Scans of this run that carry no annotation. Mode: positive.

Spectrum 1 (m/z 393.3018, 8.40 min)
# peak_mz I
127.117 117
149.028 444
149.993 77
167.033 113
185.047 119
195.115 104
255.211 77
337.091 137
337.122 119
393.301 999

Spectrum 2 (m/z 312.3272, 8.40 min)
# peak_mz I
88.080 880
149.039 969
149.054 626
186.191 999
253.289 552
257.080 850
310.201 566
310.310 537

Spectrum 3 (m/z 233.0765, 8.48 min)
# peak_mz I
232.116 134
233.043 153
233.085 999
233.162 251

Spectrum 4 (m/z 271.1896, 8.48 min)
# peak_mz I
107.063 71
184.889 184
185.083 234
229.199 60
229.219 60
229.261 53
271.186 999

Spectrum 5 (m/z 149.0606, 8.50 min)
# peak_mz I
105.033 94
121.077 83
149.062 999

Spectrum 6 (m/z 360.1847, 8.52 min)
# peak_mz I
105.036 153
163.076 999
171.160 84
193.118 75
213.020 113
293.098 89
341.260 122
356.875 184
358.301 193
358.326 160

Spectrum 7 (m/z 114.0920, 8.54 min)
# peak_mz I
114.031 118
114.054 171
114.091 999
114.396 29

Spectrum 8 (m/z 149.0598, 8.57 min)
# peak_mz I
105.036 323
133.070 72
149.063 999

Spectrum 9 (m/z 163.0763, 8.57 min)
# peak_mz I
163.052 197
163.076 999

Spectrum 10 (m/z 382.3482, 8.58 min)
# peak_mz I
169.141 211
225.209 228
271.211 291
274.891 185
282.309 202
338.343 219
359.335 999
365.341 240
379.370 219
382.348 624

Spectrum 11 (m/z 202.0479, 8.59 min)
# peak_mz I
82.949 23
87.034 53
104.047 63
152.113 48
202.047 999

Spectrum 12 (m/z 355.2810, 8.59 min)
# peak_mz I
99.047 293
111.114 377
147.069 293
198.183 328
288.916 503
325.256 322
329.268 293
331.267 538
331.312 999
353.272 301

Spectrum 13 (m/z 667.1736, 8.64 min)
# peak_mz I
285.016 401
359.032 495
384.135 299
429.046 364
429.093 999
430.059 344
430.100 302
447.103 339
663.440 344
664.458 401

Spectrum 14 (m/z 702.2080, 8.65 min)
# peak_mz I
223.055 234
299.068 736
355.065 646
356.073 526
359.026 585
371.103 999
373.087 270
374.099 228
445.128 285
702.217 263

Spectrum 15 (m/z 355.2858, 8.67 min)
# peak_mz I
95.091 299
147.094 235
235.241 267
278.285 207
313.290 424
331.302 810
335.310 221
338.341 295
353.271 313
355.285 999

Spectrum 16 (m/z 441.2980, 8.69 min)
# peak_mz I
180.986 55
208.796 72
239.242 71
315.129 79
315.167 88
317.354 63
329.237 69
365.119 61
439.346 46
441.295 999

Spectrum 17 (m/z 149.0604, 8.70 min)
# peak_mz I
148.062 152
148.090 152
149.031 504
149.058 999

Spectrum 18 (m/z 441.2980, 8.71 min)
# peak_mz I
110.105 106
143.067 81
177.175 93
237.009 51
242.280 78
267.144 84
315.155 96
365.257 83
403.408 98
441.293 999

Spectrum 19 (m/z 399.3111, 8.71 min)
# peak_mz I
163.075 636
163.139 803
209.122 606
242.225 727
253.185 711
255.196 787
299.129 878
338.339 908
343.088 711
355.157 999

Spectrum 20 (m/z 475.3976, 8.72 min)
# peak_mz I
137.008 196
153.005 147
155.009 134
171.014 403
223.116 101
239.109 240
392.305 122
433.303 184
473.306 141
475.397 999

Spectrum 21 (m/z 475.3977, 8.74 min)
# peak_mz I
138.983 65
155.014 78
171.016 312
173.013 88
239.110 157
240.123 186
337.095 104
434.314 104
473.282 74
475.399 999

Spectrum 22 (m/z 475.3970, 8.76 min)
# peak_mz I
137.009 90
153.000 89
155.023 107
171.009 162
172.010 66
223.121 100
337.093 88
391.302 81
434.294 118
475.402 999

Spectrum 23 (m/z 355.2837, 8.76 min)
# peak_mz I
222.042 98
292.168 170
313.261 102
331.249 166
331.291 356
332.316 102
335.324 104
353.269 129
353.338 106
355.285 999

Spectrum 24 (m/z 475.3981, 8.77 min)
# peak_mz I
153.001 73
171.011 193
212.986 65
223.124 82
224.120 61
239.111 92
391.300 119
433.305 63
473.290 68
475.395 999

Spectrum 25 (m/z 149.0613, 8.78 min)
# peak_mz I
123.956 53
149.058 999

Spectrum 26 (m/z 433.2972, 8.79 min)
# peak_mz I
179.001 165
194.995 194
197.018 272
198.990 293
213.004 381
214.987 194
228.995 264
267.091 234
301.094 258
433.296 999

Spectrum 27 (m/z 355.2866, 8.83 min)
# peak_mz I
121.104 162
236.241 101
301.285 185
328.900 101
331.750 32
338.323 53
353.024 85
353.070 64
353.264 64
355.283 999

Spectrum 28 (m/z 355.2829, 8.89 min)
# peak_mz I
117.097 647
173.148 517
183.176 693
231.109 423
253.286 411
313.281 670
332.305 717
337.066 517
338.340 999
353.285 705

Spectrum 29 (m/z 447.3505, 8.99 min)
# peak_mz I
125.126 379
148.996 280
149.026 999
179.050 778
253.137 521
289.186 271
293.194 285
307.204 448
445.194 418
445.227 738

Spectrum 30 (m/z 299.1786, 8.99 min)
# peak_mz I
183.132 256
207.124 98
253.149 305
279.223 261
297.273 276
299.175 999

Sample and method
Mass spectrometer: maXis
Method: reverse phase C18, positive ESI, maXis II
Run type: blank
Dataset: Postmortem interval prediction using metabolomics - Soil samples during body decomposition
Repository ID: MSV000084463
